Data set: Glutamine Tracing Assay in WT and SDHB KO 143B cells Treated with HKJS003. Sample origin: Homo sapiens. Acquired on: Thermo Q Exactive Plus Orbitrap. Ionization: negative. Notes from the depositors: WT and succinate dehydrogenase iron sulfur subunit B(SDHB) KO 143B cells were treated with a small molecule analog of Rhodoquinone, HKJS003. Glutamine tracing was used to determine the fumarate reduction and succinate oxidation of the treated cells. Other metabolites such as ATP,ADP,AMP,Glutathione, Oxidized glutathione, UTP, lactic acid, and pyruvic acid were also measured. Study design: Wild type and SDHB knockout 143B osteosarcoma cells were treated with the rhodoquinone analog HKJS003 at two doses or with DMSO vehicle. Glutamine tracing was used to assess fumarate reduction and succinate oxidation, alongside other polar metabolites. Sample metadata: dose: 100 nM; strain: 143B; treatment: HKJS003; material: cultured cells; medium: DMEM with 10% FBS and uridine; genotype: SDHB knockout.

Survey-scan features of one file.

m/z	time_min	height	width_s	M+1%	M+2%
101.023	8.19	1.6e6	20	-	-
131.035	8.19	1.2e6	8	-	-
91.029	8.19	8.6e5	24	-	-
439.140	8.21	1.9e6	8	12	6
124.051	8.21	6.2e5	14	-	-
383.100	8.22	5.5e5	9	21	3
152.072	8.24	3.1e8	7	0	-
128.034	8.24	2.2e6	11	-	-
223.083	8.24	1.3e6	11	5	1
218.067	8.24	1.0e6	11	-	-
224.081	8.24	8.7e5	11	2	9
168.042	8.24	8.3e5	13	-	-
286.060	8.24	7.2e5	8	9	3
124.011	8.24	7.0e5	11	-	-
465.137	8.24	5.4e5	8	15	-
107.035	8.26	4.0e6	6	-	-
133.058	8.26	8.8e5	11	-	-
91.029	8.26	8.6e5	13	-	-
89.055	8.26	6.3e5	13	-	-
124.006	8.28	1.1e8	14	2	5
145.061	8.28	1.1e7	13	6	-
151.075	8.28	4.4e6	14	-	-
154.076	8.28	2.6e6	13	-	-
152.066	8.28	2.6e6	13	-	-
79.956	8.28	2.0e6	8	-	-
174.054	8.28	1.2e6	18	-	-
116.050	8.28	1.2e6	13	-	-
305.153	8.28	1.0e6	11	-	-
127.050	8.28	8.9e5	14	-	-
125.006	8.28	8.2e5	16	-	-
152.011	8.28	7.4e5	8	-	-
299.070	8.28	7.0e5	20	8	-
134.061	8.31	2.4e7	13	-	-
151.068	8.31	1.5e7	13	-	-
107.078	8.31	1.6e6	13	-	-
249.022	8.31	1.5e6	10	-	-
327.135	8.31	1.5e6	20	-	-
132.045	8.31	1.2e6	13	-	-
150.065	8.31	1.1e6	13	-	-
133.045	8.31	1.0e6	17	-	-
121.040	8.31	9.7e5	21	-	-
152.060	8.31	8.7e5	8	-	-
87.039	8.31	7.2e5	17	-	-
540.054	8.31	4.1e6	13	19	4
662.103	8.31	4.1e6	13	28	7
134.048	8.33	2.0e7	20	-	-
152.078	8.33	2.2e6	7	-	-
131.045	8.33	6.1e5	11	-	-
152.086	8.33	5.8e5	7	-	-
80.964	8.35	6.0e5	40	-	-
133.051	8.38	2.2e6	10	6	16
271.004	8.38	8.9e5	17	6	16
132.042	8.38	6.2e5	8	-	-
302.100	8.38	5.9e5	11	12	-
466.124	8.38	5.2e5	8	17	3
128.034	8.40	3.4e6	13	-	-
231.062	8.40	3.1e6	11	9	26
176.059	8.40	5.5e5	13	-	-
193.073	8.42	3.9e7	11	2	6
188.056	8.42	2.5e7	11	7	4
194.070	8.42	2.5e7	11	2	5
189.053	8.42	6.4e6	11	7	7
192.069	8.42	1.8e6	11	-	-
191.066	8.42	1.5e6	13	-	-
144.066	8.42	9.1e5	11	-	-
192.063	8.42	8.0e5	11	-	-
149.076	8.42	6.6e5	14	-	-
170.045	8.42	6.1e5	13	-	-
175.062	8.45	1.3e6	14	6	-
148.079	8.45	1.1e6	11	-	-
107.035	8.47	4.7e6	10	-	-
145.051	8.47	1.8e6	9	-	-
131.035	8.47	1.2e6	13	-	-
91.029	8.47	1.1e6	6	-	-
152.059	8.47	7.8e5	4	-	-
159.067	8.47	7.5e5	13	-	-
436.109	8.47	7.3e5	10	-	-
261.073	8.52	1.3e6	13	12	-
130.086	8.54	3.6e6	14	-	-
263.080	8.54	6.7e5	12	-	-
116.071	8.57	2.0e6	16	-	-
91.029	8.57	7.3e5	9	-	-
151.055	8.59	9.9e5	7	-	-
286.060	8.59	6.9e5	11	9	8
150.058	8.61	2.4e6	6	-	-
310.084	8.61	6.6e5	13	-	-
272.089	8.62	5.3e5	13	11	5
311.093	8.64	4.6e7	14	-	-
312.090	8.64	2.7e7	14	2	5
310.090	8.64	1.8e6	14	-	-
309.087	8.64	1.4e6	13	-	-
277.106	8.64	7.2e5	12	-	-
306.077	8.64	3.4e7	14	7	4
307.074	8.64	7.0e6	14	-	-
313.087	8.64	2.7e6	13	14	3
129.031	8.66	1.8e6	6	-	-
106.040	8.69	1.4e7	7	6	2
104.034	8.69	7.1e6	13	-	-
145.051	8.69	3.4e6	8	-	-
132.056	8.69	3.2e6	8	-	-
109.039	8.69	3.0e6	11	-	-
131.035	8.69	2.2e6	8	-	-
83.024	8.69	2.2e6	4	-	-
134.035	8.69	1.4e6	6	-	-
118.040	8.69	1.4e6	10	-	-
171.067	8.69	1.4e6	8	-	-
121.051	8.69	1.3e6	8	-	-
130.040	8.69	1.3e6	7	-	-
157.051	8.69	1.3e6	8	-	-
120.056	8.69	1.2e6	7	-	-
159.067	8.69	1.2e6	8	-	-
82.028	8.69	1.2e6	7	-	-
92.024	8.69	1.1e6	7	-	-
105.045	8.69	9.8e5	8	-	-
136.050	8.69	9.6e5	10	-	-
186.078	8.69	9.6e5	7	-	-
175.062	8.69	9.3e5	7	-	-
147.067	8.69	7.5e5	7	-	-
90.008	8.69	7.1e5	7	-	-
107.024	8.69	7.0e5	7	-	-
124.051	8.69	6.4e5	11	-	-
95.024	8.69	6.1e5	8	-	-
189.077	8.69	5.7e5	8	-	-
110.035	8.69	5.5e5	8	-	-
146.035	8.69	5.4e5	8	-	-
144.056	8.69	5.4e5	8	-	-
202.073	8.69	5.3e5	8	-	-
198.078	8.69	5.2e5	8	-	-
146.071	8.69	5.2e5	7	-	-
74.023	8.71	6.5e6	13	2	-
103.052	8.71	1.9e6	8	-	-
122.035	8.71	1.3e6	8	-	-
163.062	8.71	1.1e6	8	-	-
105.031	8.71	7.3e5	14	-	-
162.066	8.71	5.9e5	8	-	-
108.019	8.71	5.7e5	8	-	-
151.062	8.73	1.8e8	13	0	1
152.059	8.73	1.1e8	13	0	-
146.045	8.73	3.5e7	13	7	8
174.040	8.73	2.9e7	13	8	27
133.051	8.73	2.1e7	13	2	-
147.042	8.73	2.0e7	13	-	-
106.068	8.73	1.7e7	13	-	-
107.065	8.73	1.2e7	13	-	-
214.048	8.73	7.9e6	11	7	2
150.058	8.73	7.5e6	10	-	-
149.055	8.73	7.4e6	13	-	-
128.034	8.73	5.6e6	11	8	4
150.052	8.73	4.6e6	13	-	-
129.031	8.73	2.5e6	4	10	-
180.054	8.73	2.3e6	13	-	-
180.060	8.73	2.0e6	13	-	-
130.050	8.73	1.8e6	11	9	61
149.049	8.73	1.6e6	13	-	-
105.065	8.73	1.2e6	14	-	-
181.057	8.73	1.1e6	13	-	-
131.044	8.73	9.4e5	13	-	-
118.050	8.73	6.9e5	33	-	-
175.037	8.76	9.1e6	13	8	-
177.050	8.76	8.0e6	13	-	-
178.053	8.76	5.8e6	13	-	-
177.044	8.76	4.3e6	13	-	-
178.047	8.76	4.3e6	13	-	-
179.057	8.76	3.9e6	13	-	-
102.055	8.76	3.6e6	14	-	-
179.050	8.76	3.2e6	13	-	-
131.081	8.76	1.9e6	6	-	-
114.018	8.76	7.2e5	17	-	-
112.039	8.76	6.5e5	10	-	-
326.112	8.76	6.1e5	8	-	-
80.964	8.76	6.0e5	21	-	-
131.047	8.76	5.6e5	13	-	-
133.026	8.78	9.1e5	6	-	-
136.042	8.78	7.6e5	4	-	-
173.044	8.78	6.1e5	14	-	-
78.958	8.80	5.8e6	6	-	-
136.036	8.80	1.3e6	4	-	-
335.126	8.80	7.3e5	8	8	-
334.129	8.81	1.1e6	8	-	-
152.011	8.83	1.0e6	6	-	-
95.960	8.83	8.0e5	6	-	-
132.029	8.85	1.0e7	6	-	-
131.081	8.85	3.8e6	11	6	-
96.968	8.87	1.7e7	14	-	-
182.058	8.87	1.3e7	14	6	3
244.059	8.87	9.2e6	12	8	2
78.958	8.87	8.3e6	4	-	-
168.042	8.87	5.7e6	13	4	3
228.064	8.87	4.4e6	13	7	3
130.086	8.87	3.2e6	26	-	-
174.088	8.87	2.9e6	13	7	-
116.071	8.87	1.8e6	7	8	-
122.984	8.87	1.6e6	13	-	-
95.961	8.87	1.2e6	10	-	-
218.035	8.87	6.1e5	14	-	-
280.036	8.88	1.1e6	10	6	-
106.040	8.90	1.1e7	9	5	3
107.035	8.90	5.0e6	13	5	-
145.051	8.90	2.5e6	7	-	-
83.024	8.90	1.7e6	13	-	-
